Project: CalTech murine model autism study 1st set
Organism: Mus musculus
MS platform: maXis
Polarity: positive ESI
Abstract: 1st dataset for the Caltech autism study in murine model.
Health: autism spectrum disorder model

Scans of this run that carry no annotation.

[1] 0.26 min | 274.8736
[112.8957; 5 | 122.9244; 100 | 124.9208; 6 | 124.9367; 9 | 146.9810; 4 | 148.0027; 18 | 149.9882; 9 | 168.9622; 21 | 169.9826; 6 | 170.9701; 5 | 190.9077; 14 | 191.0718; 6 | 196.8794; 7 | 201.9114; 5 | 201.9307; 15 | 201.9632; 8 | 205.9254; 7 | 206.0560; 8 | 206.8813; 8 | 207.0241; 11 | 208.0547; 8 | 228.0314; 19]

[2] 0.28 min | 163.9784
[103.0383; 2 | 104.0735; 2 | 120.9667; 5 | 138.9812; 2 | 162.1161; 5 | 163.9775; 100]

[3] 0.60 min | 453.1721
[86.0972; 16 | 102.0590; 4 | 130.0506; 13 | 132.1014; 49 | 133.1091; 4 | 136.0603; 3 | 174.0390; 9 | 194.0461; 13 | 212.0027; 4 | 212.0553; 21 | 213.0606; 3 | 222.0392; 13 | 240.0502; 19 | 258.0606; 22 | 259.0669; 5 | 276.0738; 14 | 286.0587; 12 | 299.2527; 3 | 304.0672; 19 | 322.0775; 100 | 323.0855; 6 | 333.0625; 4 | 359.0184; 4 | 378.0305; 5]

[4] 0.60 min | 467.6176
[84.0442; 13 | 102.0577; 13 | 130.0540; 11 | 131.0447; 18 | 131.9935; 10 | 148.0597; 14 | 155.9728; 9 | 156.0312; 10 | 173.9858; 9 | 174.0422; 9 | 177.0331; 60 | 179.0490; 10 | 185.0370; 15 | 194.0426; 32 | 195.0493; 15 | 212.0588; 48 | 222.0390; 22 | 231.0452; 72 | 235.0198; 12 | 240.0502; 15 | 243.9959; 9 | 257.0868; 11 | 258.0621; 67 | 276.0702; 38 | 286.0529; 21 | 288.0656; 14 | 304.0647; 40 | 307.0844; 34 | 322.0790; 100 | 323.0778; 24 | 349.0111; 9 | 349.0352; 16 | 355.0721; 27 | 360.9956; 11 | 394.0104; 26 | 409.0880; 12]

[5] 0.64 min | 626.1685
[130.0513; 25 | 148.0602; 77 | 149.0686; 10 | 158.0448; 21 | 174.0394; 6 | 177.0284; 10 | 194.0459; 10 | 199.0807; 9 | 211.0326; 7 | 212.0567; 23 | 231.0489; 16 | 235.0197; 11 | 258.0616; 16 | 263.0908; 7 | 276.0692; 13 | 287.0863; 6 | 304.0717; 25 | 305.0250; 6 | 305.0660; 8 | 305.0977; 95 | 306.1035; 6 | 307.0898; 13 | 308.0905; 10 | 322.0770; 100 | 327.0392; 7 | 327.0782; 13 | 355.0726; 17 | 378.0347; 7 | 410.0905; 6 | 484.1131; 15 | 538.1232; 6 | 613.0842; 8 | 613.1567; 28 | 614.1640; 13 | 615.1548; 16 | 623.0273; 12]

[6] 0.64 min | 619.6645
[102.0576; 11 | 130.0502; 31 | 136.0623; 13 | 148.0608; 52 | 158.0452; 12 | 174.0366; 8 | 177.0350; 14 | 185.0335; 18 | 194.0488; 28 | 199.0698; 11 | 212.0615; 10 | 231.0440; 58 | 232.0473; 12 | 233.0407; 10 | 265.0249; 10 | 276.0729; 11 | 304.0691; 20 | 305.0963; 100 | 306.1029; 14 | 311.9247; 8 | 322.0801; 35 | 323.0841; 16 | 324.0771; 8 | 344.0458; 8 | 355.0726; 44 | 356.0696; 9 | 409.0909; 15 | 430.8344; 9 | 484.1234; 11 | 487.1183; 9 | 539.9929; 9 | 595.1482; 8 | 613.1552; 85 | 614.1563; 24 | 615.1614; 14 | 616.1650; 13]

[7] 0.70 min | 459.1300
[84.0449; 7 | 130.0521; 52 | 131.0566; 10 | 131.9759; 9 | 132.0457; 7 | 132.1030; 7 | 142.0268; 9 | 148.0609; 100 | 149.0631; 18 | 158.0427; 34 | 167.0249; 9 | 177.0329; 31 | 181.0616; 9 | 186.9453; 9 | 199.0701; 15 | 201.9781; 10 | 211.0213; 11 | 231.0068; 11 | 231.0432; 25 | 233.0160; 9 | 235.0149; 22 | 245.0772; 11 | 256.0921; 11 | 257.0749; 7 | 265.0224; 16 | 266.0289; 7 | 284.9947; 9 | 290.0668; 15 | 305.0973; 29 | 306.0787; 11 | 308.1006; 7 | 326.0455; 10 | 355.0718; 20 | 396.0929; 12 | 398.7969; 8 | 409.0837; 9]

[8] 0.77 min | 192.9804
[116.9855; 9 | 131.9307; 6 | 132.9610; 25 | 133.9562; 10 | 136.0634; 52 | 145.9721; 12 | 150.9723; 27 | 153.9793; 10 | 160.0130; 11 | 164.9836; 25 | 165.0317; 11 | 168.0325; 9 | 168.9480; 13 | 168.9913; 18 | 169.9249; 8 | 169.9964; 10 | 170.0652; 66 | 173.9604; 7 | 174.8483; 5 | 174.9688; 28 | 177.0108; 11 | 182.9535; 13 | 186.9328; 8 | 188.9183; 6 | 192.9796; 100]

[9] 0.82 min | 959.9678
[152.0529; 14 | 204.0445; 13 | 420.7540; 6 | 421.9498; 20 | 432.3501; 12 | 453.9595; 8 | 455.7975; 7 | 519.7156; 10 | 532.7388; 6 | 544.9094; 7 | 590.2273; 12 | 623.8482; 11 | 638.7206; 10 | 661.4373; 9 | 670.7787; 8 | 686.7754; 12 | 745.9142; 13 | 755.8902; 9 | 806.4304; 10 | 818.0007; 12 | 825.7654; 9 | 827.8267; 9 | 922.3030; 11 | 939.3649; 9 | 952.5278; 7 | 957.9745; 22 | 959.9747; 100]

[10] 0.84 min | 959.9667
[155.0024; 6 | 222.9121; 7 | 247.9314; 4 | 268.9259; 6 | 407.8334; 6 | 431.9545; 6 | 451.0319; 6 | 452.9481; 11 | 473.3493; 5 | 478.2665; 4 | 623.2031; 5 | 669.0307; 8 | 697.8834; 7 | 704.0451; 4 | 722.6885; 5 | 730.8651; 4 | 740.2925; 6 | 769.7292; 10 | 771.8640; 9 | 783.7040; 4 | 793.6116; 8 | 819.8785; 7 | 845.7304; 8 | 864.8962; 7 | 881.9420; 4 | 922.0109; 12 | 922.9883; 6 | 927.3890; 4 | 955.9741; 8 | 957.9001; 5 | 958.0098; 5 | 959.9653; 100]

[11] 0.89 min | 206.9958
[93.0710; 12 | 132.9633; 19 | 136.9526; 8 | 144.9821; 7 | 146.9979; 14 | 149.0558; 11 | 150.9627; 12 | 156.9710; 7 | 158.9758; 8 | 159.9788; 12 | 161.0176; 8 | 162.0141; 4 | 162.9930; 6 | 164.0246; 7 | 164.9805; 10 | 174.9654; 9 | 176.9837; 13 | 177.0083; 9 | 177.9802; 7 | 178.9615; 8 | 179.0146; 10 | 183.0177; 6 | 183.0937; 11 | 188.0741; 6 | 189.0046; 6 | 189.9773; 12 | 206.9958; 100]

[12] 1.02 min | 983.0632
[137.0426; 3 | 235.9815; 4 | 291.0554; 3 | 302.8858; 3 | 432.9559; 3 | 496.0218; 4 | 510.5106; 4 | 637.9079; 4 | 644.7511; 4 | 677.3048; 4 | 677.9677; 5 | 689.9740; 3 | 697.9083; 5 | 742.1978; 5 | 789.9656; 13 | 815.2548; 5 | 851.8367; 3 | 877.8054; 3 | 883.3578; 4 | 921.8683; 3 | 922.0107; 100 | 922.1099; 4 | 923.0178; 20 | 924.0231; 6 | 952.4861; 3]

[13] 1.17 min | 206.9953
[75.9459; 9 | 79.0222; 6 | 123.9618; 5 | 130.9113; 7 | 136.9531; 7 | 146.9706; 11 | 151.9847; 11 | 159.9765; 9 | 162.0034; 8 | 164.9828; 18 | 165.0069; 7 | 170.9733; 8 | 174.0572; 10 | 177.9848; 10 | 179.0210; 5 | 199.9379; 6 | 206.9947; 100]

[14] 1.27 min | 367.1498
[115.0531; 9 | 117.0723; 10 | 128.0583; 15 | 135.0288; 7 | 144.0798; 12 | 145.0774; 8 | 146.0549; 8 | 149.9847; 9 | 170.0580; 10 | 171.1349; 7 | 182.0582; 23 | 185.0771; 7 | 188.0706; 14 | 193.0790; 9 | 202.0876; 25 | 205.0896; 7 | 212.0752; 7 | 229.0977; 23 | 230.0052; 7 | 230.0825; 20 | 231.0851; 11 | 247.1094; 24 | 276.1313; 12 | 294.1315; 7 | 296.0941; 8 | 298.1042; 9 | 302.9437; 8 | 326.0349; 7 | 332.1222; 14 | 337.2069; 16 | 350.1196; 12 | 351.1237; 9 | 357.2285; 12 | 365.1533; 13 | 365.1891; 9 | 367.1550; 100]

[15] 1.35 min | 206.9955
[90.9447; 5 | 102.9496; 6 | 118.9433; 6 | 119.0009; 5 | 143.0008; 5 | 146.9933; 5 | 159.9681; 13 | 161.0079; 4 | 162.9659; 12 | 164.9824; 11 | 165.9545; 6 | 170.9179; 6 | 176.9863; 18 | 177.9791; 7 | 188.9761; 7 | 196.0308; 10 | 206.9945; 100]

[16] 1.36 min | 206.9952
[76.0215; 11 | 90.8692; 8 | 96.0836; 14 | 103.0742; 12 | 132.9572; 13 | 134.9971; 14 | 143.9595; 10 | 146.9706; 16 | 146.9977; 12 | 150.9708; 11 | 159.9762; 10 | 162.9674; 9 | 164.0007; 8 | 164.9842; 49 | 165.9684; 5 | 165.9882; 6 | 166.9568; 10 | 175.9976; 11 | 177.9852; 11 | 178.9599; 10 | 182.0377; 12 | 188.9797; 7 | 206.9942; 100]

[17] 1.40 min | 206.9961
[98.9758; 19 | 116.9867; 8 | 131.9452; 9 | 132.9595; 50 | 134.9992; 8 | 142.9437; 8 | 144.9560; 8 | 146.9730; 7 | 150.9675; 15 | 160.9431; 7 | 164.9842; 36 | 165.9617; 11 | 177.9904; 28 | 178.9590; 10 | 178.9797; 11 | 188.9671; 11 | 189.0947; 16 | 196.9952; 8 | 206.9958; 100]

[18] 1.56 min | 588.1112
[97.0296; 12 | 119.0340; 3 | 122.9896; 5 | 136.0628; 83 | 232.0892; 7 | 233.0850; 3 | 251.0832; 3 | 282.0597; 5 | 348.0725; 19 | 360.9046; 4 | 366.8959; 4 | 378.8474; 4 | 392.8234; 3 | 400.0222; 4 | 407.9078; 4 | 428.0331; 38 | 431.0457; 3 | 442.7000; 4 | 446.1032; 3 | 449.8900; 6 | 455.8795; 3 | 456.9134; 3 | 466.8534; 4 | 494.8652; 5 | 496.2207; 3 | 509.2069; 3 | 516.8922; 3 | 524.0511; 16 | 526.9914; 3 | 539.1790; 3 | 542.0668; 27 | 543.0701; 5 | 544.0711; 9 | 559.7460; 5 | 588.1151; 100]

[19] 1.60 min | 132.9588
[86.0965; 98 | 87.0241; 37 | 100.9404; 27 | 105.0751; 25 | 113.9612; 57 | 116.0527; 40 | 118.9116; 31 | 122.0169; 66 | 132.9572; 100]

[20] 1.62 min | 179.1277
[91.0557; 18 | 98.9721; 5 | 119.0496; 37 | 120.0523; 11 | 137.9620; 7 | 140.0044; 12 | 156.0326; 7 | 157.9687; 14 | 159.9814; 8 | 160.9695; 6 | 163.9836; 8 | 169.1037; 7 | 172.9770; 6 | 176.9894; 9 | 179.1267; 100]

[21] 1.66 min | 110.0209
[78.0014; 15 | 82.9968; 12 | 87.0053; 100 | 90.9468; 13 | 96.0121; 46 | 99.0126; 36 | 100.0364; 22 | 110.0196; 15]

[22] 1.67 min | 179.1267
[79.0552; 10 | 91.0530; 27 | 105.9734; 7 | 116.9758; 8 | 119.0479; 69 | 120.0531; 12 | 125.0948; 12 | 132.9560; 9 | 135.0019; 9 | 141.9306; 11 | 149.0601; 11 | 179.1238; 100]

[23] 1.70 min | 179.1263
[91.0514; 16 | 92.0555; 15 | 98.9757; 18 | 99.9775; 13 | 119.0479; 64 | 120.0518; 14 | 121.0669; 11 | 136.9536; 13 | 151.0612; 18 | 158.0349; 100 | 159.0840; 12 | 161.0552; 13 | 166.9904; 13 | 167.0412; 33 | 172.9949; 14 | 176.0500; 42 | 179.1279; 64]

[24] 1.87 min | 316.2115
[84.0419; 6 | 86.0945; 7 | 87.0456; 10 | 113.0948; 7 | 149.0609; 12 | 155.9724; 11 | 159.0665; 18 | 164.9766; 6 | 169.1389; 8 | 176.0720; 7 | 189.0866; 8 | 198.9929; 6 | 206.0209; 12 | 211.9978; 6 | 215.1377; 8 | 216.1252; 34 | 217.1328; 8 | 224.0457; 12 | 236.9766; 9 | 250.8896; 8 | 251.9413; 8 | 252.0451; 15 | 259.1251; 8 | 260.1110; 10 | 267.1383; 8 | 271.0233; 8 | 271.9504; 7 | 273.0285; 10 | 276.9381; 9 | 279.2347; 9 | 280.1557; 12 | 293.0687; 7 | 297.1615; 8 | 307.2275; 10 | 314.1857; 9 | 316.2152; 100]

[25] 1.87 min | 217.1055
[98.9736; 23 | 111.9839; 11 | 113.9485; 7 | 116.0582; 11 | 116.9866; 7 | 132.9581; 19 | 134.9727; 6 | 150.9671; 6 | 151.9707; 15 | 153.0888; 9 | 173.9866; 28 | 174.9852; 7 | 192.0010; 10 | 192.9830; 14 | 199.1328; 7 | 210.9865; 12 | 217.1046; 100]

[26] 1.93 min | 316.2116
[84.0460; 16 | 102.0914; 18 | 117.0565; 7 | 123.1191; 6 | 126.1077; 6 | 128.1089; 10 | 136.0619; 7 | 145.1045; 9 | 149.0611; 16 | 150.0581; 5 | 157.0204; 5 | 172.1148; 5 | 180.0725; 9 | 196.9640; 6 | 197.1688; 8 | 223.0175; 7 | 227.1406; 6 | 242.0950; 9 | 242.8281; 10 | 257.2527; 6 | 259.0279; 7 | 268.1676; 17 | 269.0425; 10 | 269.0933; 8 | 271.0076; 6 | 271.0715; 10 | 283.0633; 6 | 285.0685; 6 | 292.9024; 7 | 295.1097; 12 | 297.0887; 6 | 297.2424; 8 | 298.1548; 7 | 300.1856; 5 | 314.0726; 7 | 316.2079; 100]

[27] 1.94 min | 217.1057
[111.9867; 10 | 116.9877; 9 | 123.0825; 11 | 129.9947; 10 | 132.9673; 11 | 142.9516; 33 | 150.9710; 32 | 155.9720; 35 | 173.9904; 18 | 174.9676; 16 | 190.9982; 7 | 191.9977; 5 | 192.0562; 7 | 192.9928; 8 | 193.9841; 9 | 210.9707; 11 | 217.1086; 100]

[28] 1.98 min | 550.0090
[99.0936; 9 | 104.0546; 11 | 111.9683; 9 | 115.9602; 21 | 129.1005; 26 | 130.1144; 11 | 149.9906; 7 | 152.0504; 8 | 166.9480; 9 | 173.0650; 10 | 198.1279; 9 | 203.1019; 9 | 238.0915; 10 | 258.1115; 21 | 269.1532; 7 | 285.1780; 9 | 294.1629; 9 | 358.7109; 14 | 364.9622; 8 | 373.7302; 8 | 387.1645; 9 | 411.9692; 9 | 446.2121; 11 | 491.0010; 7 | 520.1069; 11 | 522.8533; 7 | 526.5020; 12 | 526.9927; 100 | 527.4991; 28 | 527.9882; 7 | 538.4855; 15 | 538.7985; 7 | 538.9960; 9 | 548.5074; 13]

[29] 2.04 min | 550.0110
[114.0481; 8 | 133.9702; 11 | 185.9480; 7 | 200.1339; 6 | 214.1247; 6 | 249.0971; 7 | 268.9257; 7 | 296.1292; 6 | 378.1928; 7 | 393.1519; 6 | 431.5037; 6 | 444.1838; 7 | 456.5164; 7 | 463.0316; 6 | 463.4732; 6 | 472.2291; 8 | 482.0188; 10 | 501.4573; 7 | 505.6615; 6 | 510.2581; 6 | 519.5007; 12 | 525.2319; 6 | 526.0110; 11 | 526.5032; 29 | 526.9933; 100 | 527.4888; 29 | 532.2000; 7 | 534.5391; 8 | 536.9932; 6 | 538.5078; 18 | 539.9236; 6 | 541.2697; 11 | 547.9528; 8]

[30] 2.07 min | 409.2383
[86.0982; 10 | 109.0995; 5 | 110.0731; 22 | 120.0820; 18 | 136.0637; 7 | 138.0674; 6 | 148.0645; 7 | 163.0245; 5 | 179.1403; 5 | 197.0788; 4 | 215.0646; 5 | 217.1411; 5 | 218.1391; 5 | 232.9325; 4 | 233.1619; 10 | 245.1259; 12 | 250.9760; 5 | 261.1658; 7 | 278.1994; 7 | 278.9145; 5 | 305.9623; 5 | 315.1740; 7 | 323.1934; 4 | 332.1892; 9 | 338.1653; 8 | 339.1978; 5 | 342.6842; 4 | 353.9615; 5 | 358.2229; 5 | 371.0706; 6 | 379.1515; 7 | 393.2196; 6 | 397.0730; 5 | 399.7420; 4 | 401.1703; 7 | 409.2378; 100]

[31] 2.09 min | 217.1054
[84.0184; 11 | 115.0770; 12 | 132.9494; 7 | 132.9783; 5 | 144.9889; 7 | 149.0134; 11 | 150.9687; 19 | 151.9709; 5 | 155.9748; 19 | 162.9456; 6 | 173.9839; 43 | 191.9894; 6 | 192.9861; 16 | 217.1064; 100]

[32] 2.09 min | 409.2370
[110.0755; 15 | 129.1026; 34 | 136.0594; 12 | 147.1100; 7 | 157.0961; 10 | 164.8660; 9 | 197.0513; 10 | 199.1282; 12 | 205.1096; 10 | 207.0047; 12 | 233.1622; 9 | 252.2088; 9 | 271.0441; 8 | 296.0508; 10 | 296.9750; 12 | 308.0863; 15 | 318.9885; 11 | 319.1921; 7 | 321.1390; 10 | 326.9731; 7 | 332.1940; 9 | 332.9995; 9 | 337.2067; 14 | 338.2048; 11 | 340.2016; 14 | 341.2334; 7 | 347.2120; 13 | 350.8957; 6 | 356.9702; 12 | 360.9828; 9 | 389.9895; 6 | 390.1047; 7 | 391.9328; 6 | 394.0370; 18 | 398.2233; 7 | 409.2313; 100]

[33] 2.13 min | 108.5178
[77.9975; 97 | 86.0058; 100 | 87.0026; 97]

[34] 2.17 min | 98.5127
[78.0022; 23 | 87.0067; 100 | 96.0096; 58]

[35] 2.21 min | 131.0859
[86.0972; 11 | 91.0481; 13 | 103.0535; 24 | 113.9606; 10 | 121.9679; 7 | 129.0283; 8 | 129.0678; 13 | 131.0883; 100]

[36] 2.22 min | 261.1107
[127.0562; 5 | 147.0741; 7 | 158.0083; 7 | 161.9815; 7 | 166.9784; 5 | 182.9940; 6 | 195.0180; 9 | 201.0260; 4 | 201.0783; 8 | 205.0242; 3 | 219.0940; 18 | 222.0399; 9 | 223.0476; 10 | 229.1110; 3 | 230.0333; 6 | 243.1765; 6 | 247.9176; 6 | 255.0258; 4 | 259.0978; 7 | 261.1100; 100]

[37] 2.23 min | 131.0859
[84.9611; 4 | 86.0963; 8 | 91.0477; 7 | 103.0536; 9 | 104.0625; 6 | 112.0743; 5 | 112.9621; 5 | 113.9663; 9 | 115.0528; 4 | 116.0610; 5 | 129.0680; 5 | 131.0858; 100]

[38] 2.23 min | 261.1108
[98.9768; 7 | 104.0791; 8 | 149.0743; 11 | 151.9874; 8 | 165.0026; 4 | 178.0074; 9 | 180.0638; 8 | 198.9735; 6 | 206.0417; 4 | 219.1018; 15 | 220.0984; 7 | 221.0385; 7 | 237.1156; 6 | 261.1117; 100]

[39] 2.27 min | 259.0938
[116.9867; 6 | 133.1015; 5 | 135.0937; 7 | 136.0674; 8 | 166.9774; 5 | 167.0200; 6 | 177.0086; 6 | 195.0000; 6 | 198.1293; 5 | 207.0104; 4 | 212.9847; 3 | 219.0999; 36 | 220.1016; 10 | 222.0066; 5 | 223.0511; 5 | 236.0007; 7 | 237.1000; 7 | 259.0952; 100]

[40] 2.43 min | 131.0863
[86.0980; 14 | 91.0292; 2 | 113.9420; 2 | 113.9668; 8 | 115.0535; 6 | 116.0635; 13 | 128.0577; 5 | 128.1004; 3 | 128.8970; 2 | 129.0731; 7 | 131.0870; 100]
